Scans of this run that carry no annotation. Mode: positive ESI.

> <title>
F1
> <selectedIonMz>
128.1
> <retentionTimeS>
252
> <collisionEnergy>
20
100.1 : 100, 70.1 : 48
END

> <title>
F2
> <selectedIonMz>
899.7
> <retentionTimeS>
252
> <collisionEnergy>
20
432.3 : 100, 450.3 : 87, 899.6 : 60, 414.3 : 48,
627.5 : 37, 433.3 : 30, 451.3 : 28, 89.1 : 24,
415.3 : 17, 147.1 : 17, 133.1 : 15, 103.1 : 13,
625.5 : 9, 887.6 : 9
END

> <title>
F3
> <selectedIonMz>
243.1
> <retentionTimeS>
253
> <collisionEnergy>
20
130.1 : 100, 84.0 : 41, 69.1 : 23, 123.1 : 23,
129.1 : 22, 147.1 : 20
END

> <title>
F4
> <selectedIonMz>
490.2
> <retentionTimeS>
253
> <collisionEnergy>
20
314.2 : 100, 490.2 : 39, 229.1 : 27, 112.1 : 25,
315.2 : 21
END

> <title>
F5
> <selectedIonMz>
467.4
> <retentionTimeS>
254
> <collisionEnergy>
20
414.3 : 100, 432.3 : 45, 450.3 : 26, 415.3 : 25,
433.3 : 16, 451.3 : 9, 339.3 : 8, 76.0 : 6,
416.3 : 5, 158.1 : 5, 135.1 : 4, 321.3 : 4,
201.2 : 4, 340.3 : 3
END

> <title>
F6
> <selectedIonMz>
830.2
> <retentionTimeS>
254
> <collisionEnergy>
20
89.1 : 100, 133.1 : 77, 103.1 : 55, 177.1 : 41,
147.1 : 37, 191.1 : 32, 87.0 : 28, 101.1 : 23,
117.1 : 21, 159.1 : 21, 115.1 : 20, 145.1 : 19
END

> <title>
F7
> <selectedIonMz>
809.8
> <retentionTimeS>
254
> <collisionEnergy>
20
89.1 : 100, 133.1 : 72, 103.1 : 55, 184.1 : 47,
147.1 : 40, 177.1 : 36, 191.1 : 30, 807.6 : 26,
87.1 : 23, 809.6 : 23, 115.1 : 22, 145.1 : 22,
159.1 : 19, 87.0 : 18
END

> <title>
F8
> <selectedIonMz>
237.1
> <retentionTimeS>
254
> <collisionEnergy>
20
200.1 : 100
END

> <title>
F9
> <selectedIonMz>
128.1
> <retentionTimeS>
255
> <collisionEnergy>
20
100.1 : 100, 70.1 : 58
END

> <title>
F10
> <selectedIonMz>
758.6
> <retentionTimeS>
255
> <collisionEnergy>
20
758.6 : 100, 184.1 : 66, 89.1 : 22, 133.1 : 17,
103.1 : 12, 147.1 : 10, 191.1 : 6, 756.6 : 6,
177.1 : 5, 145.1 : 5, 87.0 : 5, 185.1 : 5,
101.1 : 4, 117.1 : 4
END

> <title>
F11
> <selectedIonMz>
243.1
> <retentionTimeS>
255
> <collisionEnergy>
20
130.1 : 100, 84.0 : 41, 129.1 : 18, 147.1 : 17,
69.1 : 15, 83.1 : 15, 123.1 : 14, 81.1 : 14,
114.1 : 14
END

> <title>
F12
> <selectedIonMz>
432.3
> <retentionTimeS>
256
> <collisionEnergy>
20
414.3 : 100, 119.1 : 73, 135.1 : 35, 229.1 : 33,
415.2 : 32, 299.1 : 28, 415.3 : 26, 432.3 : 19
END

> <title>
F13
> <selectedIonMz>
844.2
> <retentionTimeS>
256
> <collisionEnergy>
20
89.1 : 100, 103.1 : 60, 133.1 : 55, 147.1 : 33,
101.1 : 27, 115.1 : 26, 205.1 : 25, 191.1 : 24,
159.1 : 20, 129.1 : 18, 87.1 : 18, 161.1 : 18,
177.1 : 17, 101.1 : 17
END

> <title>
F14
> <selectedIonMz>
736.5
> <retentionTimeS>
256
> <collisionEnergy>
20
89.1 : 100, 133.1 : 76, 147.1 : 47, 103.1 : 47,
101.1 : 27, 191.1 : 26, 101.1 : 21, 87.1 : 20,
177.1 : 20, 87.0 : 19, 205.1 : 16, 145.1 : 14,
131.1 : 14, 161.1 : 14
END

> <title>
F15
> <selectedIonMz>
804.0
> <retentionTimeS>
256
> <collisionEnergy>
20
89.1 : 100, 133.1 : 69, 103.1 : 47, 147.1 : 39,
177.1 : 27, 191.1 : 22, 101.1 : 21, 87.0 : 21,
184.1 : 18, 145.1 : 17, 115.1 : 16, 159.1 : 16,
101.1 : 14, 803.8 : 14
END

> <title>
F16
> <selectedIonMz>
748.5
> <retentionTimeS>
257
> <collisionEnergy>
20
89.1 : 100, 133.1 : 91, 301.1 : 72, 103.1 : 45,
147.1 : 40, 191.1 : 28, 177.1 : 24, 101.1 : 23,
145.1 : 18, 87.1 : 16, 101.1 : 16, 115.1 : 16,
748.5 : 15, 87.0 : 15
END

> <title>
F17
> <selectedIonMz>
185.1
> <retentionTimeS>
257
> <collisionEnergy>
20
124.1 : 100
END

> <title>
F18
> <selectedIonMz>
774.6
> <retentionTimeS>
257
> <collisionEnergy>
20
89.1 : 100, 133.1 : 80, 103.1 : 72, 147.1 : 55,
191.1 : 31, 87.0 : 20, 177.1 : 20, 87.1 : 17,
101.1 : 16, 161.1 : 16, 117.1 : 15, 159.1 : 15,
774.6 : 15, 85.1 : 15
END

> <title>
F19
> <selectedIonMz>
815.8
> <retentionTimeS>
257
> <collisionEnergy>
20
89.1 : 100, 133.1 : 73, 103.1 : 51, 147.1 : 44,
191.1 : 35, 205.1 : 29, 145.1 : 26, 177.1 : 25,
101.1 : 24, 87.1 : 24, 87.0 : 22, 115.1 : 22,
101.1 : 20, 159.1 : 18
END

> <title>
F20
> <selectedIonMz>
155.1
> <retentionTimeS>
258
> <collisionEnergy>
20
109.1 : 100, 128.1 : 74, 100.1 : 31, 82.1 : 21,
70.1 : 11, 110.1 : 7, 67.0 : 7, 129.1 : 7,
93.1 : 6, 155.1 : 5, 97.1 : 3
END

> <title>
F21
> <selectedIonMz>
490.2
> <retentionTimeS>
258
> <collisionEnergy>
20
314.2 : 100, 490.2 : 47, 229.1 : 36, 315.2 : 24,
112.1 : 22, 230.1 : 6, 86.1 : 5
END

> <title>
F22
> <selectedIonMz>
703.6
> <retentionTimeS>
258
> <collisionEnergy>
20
184.1 : 100, 703.6 : 45, 701.6 : 16, 89.1 : 16,
133.1 : 13, 147.1 : 8, 185.1 : 7, 103.1 : 7,
191.1 : 4, 87.1 : 3
END

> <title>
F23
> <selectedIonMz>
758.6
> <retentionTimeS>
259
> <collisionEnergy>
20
758.6 : 100, 184.1 : 85, 89.1 : 28, 133.1 : 19,
103.1 : 13, 147.1 : 12, 756.6 : 7, 177.1 : 7,
191.1 : 7, 101.1 : 6, 756.9 : 4, 185.1 : 4,
129.1 : 4, 205.2 : 4
END

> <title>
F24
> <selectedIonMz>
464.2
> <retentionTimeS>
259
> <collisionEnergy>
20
288.2 : 100, 414.3 : 83, 464.2 : 38, 432.3 : 35,
450.3 : 23, 289.2 : 18, 203.1 : 16, 339.3 : 11,
415.3 : 11, 321.3 : 5, 433.3 : 5, 427.2 : 4,
268.3 : 4, 204.1 : 4
END

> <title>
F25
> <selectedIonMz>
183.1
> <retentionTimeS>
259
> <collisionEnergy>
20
124.1 : 100, 100.1 : 60, 96.0 : 49, 141.1 : 14,
181.1 : 12, 126.1 : 11
END

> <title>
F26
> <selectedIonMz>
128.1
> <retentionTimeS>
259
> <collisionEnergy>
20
70.1 : 100, 100.1 : 90
END

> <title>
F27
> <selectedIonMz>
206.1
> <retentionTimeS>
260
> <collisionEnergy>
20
137.1 : 100, 76.1 : 47
END

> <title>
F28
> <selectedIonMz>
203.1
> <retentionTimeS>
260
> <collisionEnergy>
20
76.1 : 100, 123.1 : 69
END

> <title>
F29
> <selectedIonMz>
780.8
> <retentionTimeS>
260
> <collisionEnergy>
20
184.1 : 100, 89.1 : 77, 133.1 : 59, 103.1 : 44,
147.1 : 35, 191.1 : 24, 177.1 : 23, 333.2 : 19,
780.6 : 19, 87.1 : 19, 131.1 : 19, 101.1 : 16,
115.1 : 16, 117.1 : 15
END

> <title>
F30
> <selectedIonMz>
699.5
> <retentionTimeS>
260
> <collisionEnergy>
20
184.1 : 100, 89.1 : 16, 133.1 : 15, 103.1 : 8,
147.1 : 6, 177.1 : 5, 414.3 : 5, 101.1 : 5,
191.1 : 4, 87.1 : 4, 185.1 : 4, 87.0 : 3,
101.1 : 3
END

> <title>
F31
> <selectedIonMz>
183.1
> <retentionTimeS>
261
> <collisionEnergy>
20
124.1 : 100, 100.1 : 65, 96.0 : 48, 141.1 : 13,
125.1 : 13, 98.1 : 10, 72.0 : 10, 68.1 : 9,
123.1 : 8, 101.1 : 7, 183.1 : 5, 126.1 : 5
END

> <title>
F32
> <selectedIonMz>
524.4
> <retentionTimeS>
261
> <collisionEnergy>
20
184.1 : 100, 524.4 : 96, 104.1 : 51, 522.4 : 48,
185.1 : 7, 506.4 : 4, 105.1 : 4, 86.1 : 4
END

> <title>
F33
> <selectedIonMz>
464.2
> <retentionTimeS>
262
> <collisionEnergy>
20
288.2 : 100, 464.2 : 75, 414.3 : 30, 203.1 : 18,
289.2 : 17, 432.3 : 14, 450.3 : 9, 339.3 : 4,
290.2 : 4
END

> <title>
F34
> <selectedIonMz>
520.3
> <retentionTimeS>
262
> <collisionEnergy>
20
184.1 : 100, 104.1 : 52, 520.3 : 50, 185.1 : 4
END

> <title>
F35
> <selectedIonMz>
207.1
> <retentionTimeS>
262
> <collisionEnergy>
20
137.1 : 100, 207.1 : 61, 71.1 : 24
END

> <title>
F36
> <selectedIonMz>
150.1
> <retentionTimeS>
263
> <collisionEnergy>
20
86.1 : 100, 136.0 : 7, 90.0 : 5, 108.1 : 5,
87.1 : 4, 92.1 : 3
END

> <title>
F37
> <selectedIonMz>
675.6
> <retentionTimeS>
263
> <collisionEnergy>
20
184.1 : 100, 675.6 : 44, 89.1 : 24, 133.1 : 13,
673.5 : 10, 103.1 : 9, 191.1 : 8, 177.1 : 7,
147.1 : 7, 117.1 : 5, 185.1 : 5, 87.0 : 5,
205.1 : 4, 73.0 : 4
END

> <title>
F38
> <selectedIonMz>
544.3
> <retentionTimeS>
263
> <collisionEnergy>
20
544.3 : 100, 184.1 : 79, 104.1 : 55, 526.3 : 4,
542.3 : 4, 185.1 : 4, 86.1 : 4, 105.1 : 3,
528.3 : 3
END

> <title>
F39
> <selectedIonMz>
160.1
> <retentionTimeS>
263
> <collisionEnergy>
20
98.1 : 100, 142.1 : 61, 160.1 : 54, 98.1 : 48,
86.1 : 37, 69.0 : 36, 70.1 : 31
END

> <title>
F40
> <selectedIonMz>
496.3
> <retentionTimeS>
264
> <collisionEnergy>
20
184.1 : 100, 496.3 : 87, 104.1 : 44, 185.1 : 5,
478.3 : 5, 86.1 : 3
END

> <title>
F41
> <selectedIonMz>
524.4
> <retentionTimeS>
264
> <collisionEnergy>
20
184.1 : 100, 524.4 : 77, 104.1 : 62, 522.4 : 49,
185.1 : 7, 506.4 : 4, 86.1 : 4, 105.1 : 3
END

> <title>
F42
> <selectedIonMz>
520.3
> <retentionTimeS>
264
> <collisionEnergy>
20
184.1 : 100, 104.1 : 58, 520.3 : 54, 185.1 : 5,
86.1 : 3
END

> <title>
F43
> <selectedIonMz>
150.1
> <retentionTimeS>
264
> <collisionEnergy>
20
86.1 : 100, 136.0 : 14, 92.1 : 7, 90.0 : 6,
108.1 : 4, 87.1 : 4
END

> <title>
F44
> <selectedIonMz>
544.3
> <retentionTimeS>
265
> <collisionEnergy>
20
544.3 : 100, 184.1 : 77, 104.1 : 59, 542.3 : 5,
185.1 : 4, 526.3 : 4, 86.1 : 3, 105.1 : 3,
528.4 : 2
END

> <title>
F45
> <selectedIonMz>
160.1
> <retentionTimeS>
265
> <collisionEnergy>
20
98.1 : 100, 142.1 : 92, 160.1 : 67, 69.0 : 46,
86.1 : 35, 98.1 : 35, 70.1 : 33
END

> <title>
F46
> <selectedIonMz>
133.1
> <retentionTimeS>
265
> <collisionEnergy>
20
86.1 : 100, 92.1 : 82, 106.1 : 70, 79.1 : 61,
90.0 : 50
END

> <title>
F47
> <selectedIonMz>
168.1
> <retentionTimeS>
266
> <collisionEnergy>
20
75.0 : 100, 86.1 : 46, 133.1 : 18, 151.1 : 12
END

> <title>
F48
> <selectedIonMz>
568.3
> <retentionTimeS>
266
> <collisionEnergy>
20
568.3 : 100, 184.1 : 70, 104.1 : 58, 153.1 : 19
END

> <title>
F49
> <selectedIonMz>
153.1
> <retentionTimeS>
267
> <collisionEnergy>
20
136.0 : 100, 92.1 : 44, 108.0 : 26, 109.1 : 22,
128.1 : 18, 80.1 : 14, 86.1 : 12, 153.1 : 11,
100.1 : 9, 137.0 : 9, 87.1 : 7, 95.0 : 7,
82.1 : 7, 70.1 : 4
END

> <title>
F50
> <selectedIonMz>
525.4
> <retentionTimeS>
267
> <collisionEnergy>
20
184.1 : 100, 104.1 : 76, 525.4 : 42, 523.4 : 26,
522.4 : 12, 185.1 : 9, 105.1 : 7, 506.4 : 6,
86.1 : 4
END

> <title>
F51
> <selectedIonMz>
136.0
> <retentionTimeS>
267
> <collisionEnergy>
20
92.1 : 100, 134.1 : 81, 108.0 : 73, 136.0 : 65,
106.1 : 46, 80.1 : 39
END

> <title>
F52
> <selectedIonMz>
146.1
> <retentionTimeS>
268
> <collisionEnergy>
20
84.1 : 100, 146.1 : 65, 86.1 : 43
END

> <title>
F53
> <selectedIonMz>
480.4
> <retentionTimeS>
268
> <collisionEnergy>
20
480.4 : 100, 104.1 : 58, 184.1 : 54, 86.1 : 12
END

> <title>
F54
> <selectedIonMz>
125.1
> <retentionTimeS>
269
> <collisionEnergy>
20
84.0 : 100, 125.1 : 84
END

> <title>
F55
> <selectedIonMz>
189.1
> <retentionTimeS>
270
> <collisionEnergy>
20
95.1 : 100
END

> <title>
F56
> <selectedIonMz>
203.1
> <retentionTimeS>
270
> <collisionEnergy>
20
171.1 : 100, 125.1 : 96
END

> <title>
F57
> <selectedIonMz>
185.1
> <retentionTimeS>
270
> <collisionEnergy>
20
126.1 : 100
END

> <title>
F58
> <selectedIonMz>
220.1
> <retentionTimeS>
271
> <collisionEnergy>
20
139.1 : 100, 185.1 : 84, 121.1 : 68, 149.1 : 56,
85.0 : 56, 167.1 : 56, 93.1 : 37, 107.1 : 35,
111.1 : 27, 79.1 : 25, 125.1 : 19
END

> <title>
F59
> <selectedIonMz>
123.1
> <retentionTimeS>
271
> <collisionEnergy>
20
123.1 : 100, 80.1 : 71
END

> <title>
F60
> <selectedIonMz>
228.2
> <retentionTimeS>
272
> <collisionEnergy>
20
95.1 : 100, 81.1 : 64
END

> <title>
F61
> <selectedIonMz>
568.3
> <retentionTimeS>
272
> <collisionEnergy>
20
568.3 : 100, 184.1 : 65, 104.1 : 42, 153.1 : 15
END

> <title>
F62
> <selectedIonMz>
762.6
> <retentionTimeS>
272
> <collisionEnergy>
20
89.1 : 100, 184.1 : 88, 760.6 : 83, 133.1 : 67,
103.1 : 52, 147.1 : 47, 759.6 : 38, 177.1 : 30,
191.1 : 21, 87.0 : 16
END

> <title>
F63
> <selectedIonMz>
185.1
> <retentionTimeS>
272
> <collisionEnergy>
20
121.1 : 100, 79.1 : 91, 93.1 : 89, 139.1 : 81
END

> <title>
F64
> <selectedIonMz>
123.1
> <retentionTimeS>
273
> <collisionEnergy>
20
123.1 : 100, 80.1 : 68
END

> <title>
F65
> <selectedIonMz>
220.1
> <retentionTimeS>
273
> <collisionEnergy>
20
185.1 : 100, 167.1 : 89, 139.1 : 86, 121.1 : 81,
85.0 : 64, 93.1 : 59, 149.1 : 56, 107.1 : 30,
79.1 : 25, 203.1 : 23, 125.1 : 22, 111.1 : 18,
122.1 : 15
END

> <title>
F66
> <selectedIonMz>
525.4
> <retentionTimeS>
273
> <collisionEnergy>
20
184.1 : 100, 104.1 : 78, 525.4 : 48, 523.4 : 33,
522.4 : 14, 185.1 : 8, 506.4 : 7, 105.1 : 6,
86.1 : 4
END

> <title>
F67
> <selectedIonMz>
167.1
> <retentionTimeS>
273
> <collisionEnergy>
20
75.0 : 100
END

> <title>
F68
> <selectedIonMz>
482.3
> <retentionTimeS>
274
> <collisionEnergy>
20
482.3 : 100, 480.4 : 99, 104.1 : 93, 184.1 : 86,
482.4 : 41
END

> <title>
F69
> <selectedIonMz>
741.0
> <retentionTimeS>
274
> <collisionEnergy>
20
89.1 : 100, 133.1 : 60, 103.1 : 47, 147.1 : 44,
496.4 : 31, 101.1 : 26, 191.1 : 24, 205.1 : 24,
131.1 : 22, 161.1 : 20
END

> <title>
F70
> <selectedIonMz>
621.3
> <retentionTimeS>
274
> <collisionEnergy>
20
361.3 : 100, 363.3 : 37
END

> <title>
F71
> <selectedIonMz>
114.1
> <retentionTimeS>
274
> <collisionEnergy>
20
70.1 : 100, 114.1 : 95
END

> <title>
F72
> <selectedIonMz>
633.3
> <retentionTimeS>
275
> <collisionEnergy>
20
633.3 : 100, 299.1 : 13, 520.4 : 13
END

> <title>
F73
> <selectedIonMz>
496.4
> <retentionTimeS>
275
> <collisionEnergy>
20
184.1 : 100, 496.3 : 86, 104.1 : 63, 478.3 : 5,
185.1 : 5, 494.3 : 4, 86.1 : 3
END

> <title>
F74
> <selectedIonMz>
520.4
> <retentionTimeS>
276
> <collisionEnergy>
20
184.1 : 100, 520.3 : 79, 104.1 : 77, 185.1 : 5,
502.3 : 4, 105.1 : 4, 86.1 : 3
END

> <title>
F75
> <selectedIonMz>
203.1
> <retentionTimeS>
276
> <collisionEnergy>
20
125.1 : 100, 171.1 : 69, 97.1 : 61
END

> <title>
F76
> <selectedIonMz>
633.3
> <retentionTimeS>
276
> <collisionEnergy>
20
633.3 : 100, 299.1 : 12, 89.1 : 11, 520.3 : 10,
631.3 : 9
END

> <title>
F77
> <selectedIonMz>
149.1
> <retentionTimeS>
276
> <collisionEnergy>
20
86.1 : 100
END

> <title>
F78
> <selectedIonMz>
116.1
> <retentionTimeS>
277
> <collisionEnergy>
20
72.1 : 100, 70.1 : 33
END

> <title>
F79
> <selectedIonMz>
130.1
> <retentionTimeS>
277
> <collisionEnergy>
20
130.1 : 100, 86.1 : 97
END

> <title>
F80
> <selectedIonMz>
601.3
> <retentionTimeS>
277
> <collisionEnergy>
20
341.3 : 100, 339.3 : 65, 153.1 : 32, 583.3 : 30,
342.3 : 30
END

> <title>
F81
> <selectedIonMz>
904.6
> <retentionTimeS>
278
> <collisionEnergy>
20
627.5 : 100, 496.4 : 61, 628.5 : 46, 629.6 : 33,
887.6 : 19, 497.3 : 16, 630.6 : 11, 625.5 : 11,
103.1 : 11, 133.1 : 11
END

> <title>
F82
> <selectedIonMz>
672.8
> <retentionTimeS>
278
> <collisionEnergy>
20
184.1 : 100, 89.1 : 50, 103.1 : 34, 133.1 : 29,
147.1 : 26, 101.1 : 20, 177.1 : 20
END

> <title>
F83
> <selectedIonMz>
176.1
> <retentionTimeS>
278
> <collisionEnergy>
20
130.1 : 100
END

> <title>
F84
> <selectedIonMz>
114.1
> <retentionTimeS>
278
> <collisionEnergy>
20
114.1 : 100, 70.1 : 99
END

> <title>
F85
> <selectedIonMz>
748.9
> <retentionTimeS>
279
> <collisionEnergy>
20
89.1 : 100, 133.1 : 71, 103.1 : 68, 147.1 : 31,
191.1 : 29, 177.1 : 28
END

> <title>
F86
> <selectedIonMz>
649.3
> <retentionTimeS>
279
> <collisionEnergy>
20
299.1 : 100, 89.1 : 97, 649.3 : 93, 133.1 : 91,
184.1 : 76, 514.2 : 58
END

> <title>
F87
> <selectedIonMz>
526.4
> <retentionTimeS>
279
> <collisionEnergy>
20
524.4 : 100, 184.1 : 54, 104.1 : 47, 526.4 : 7,
506.4 : 5, 185.1 : 4, 523.4 : 4, 105.1 : 3
END

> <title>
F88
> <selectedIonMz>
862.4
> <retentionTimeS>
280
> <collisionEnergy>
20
89.1 : 100, 496.3 : 53, 103.1 : 37
END

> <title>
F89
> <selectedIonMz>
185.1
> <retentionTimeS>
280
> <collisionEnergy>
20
79.1 : 100, 121.1 : 99, 107.1 : 83, 85.0 : 71,
93.1 : 66, 149.1 : 44, 139.1 : 41, 83.1 : 40
END

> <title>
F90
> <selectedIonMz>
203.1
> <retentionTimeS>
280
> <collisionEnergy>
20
121.1 : 100, 79.1 : 99, 125.1 : 92, 171.1 : 91,
189.1 : 82, 97.1 : 79, 93.1 : 72, 149.1 : 67,
85.0 : 61, 83.1 : 61, 107.1 : 58
END

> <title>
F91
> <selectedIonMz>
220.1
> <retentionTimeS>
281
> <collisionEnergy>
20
121.1 : 100, 185.1 : 89, 149.1 : 72, 85.0 : 63,
139.1 : 57, 167.1 : 54, 107.1 : 42, 93.1 : 32,
79.1 : 26, 203.1 : 15, 125.1 : 14, 111.1 : 11,
97.1 : 10, 186.1 : 10
END

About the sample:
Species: Homo sapiens
Acquired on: Bruker Impact II QqTOF
Method: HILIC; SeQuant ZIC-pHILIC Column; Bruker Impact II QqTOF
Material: serum
Clinical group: decompensated NAFLD-related cirrhosis
This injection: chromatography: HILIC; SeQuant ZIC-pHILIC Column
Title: Cirrhosis-related metabolomics study
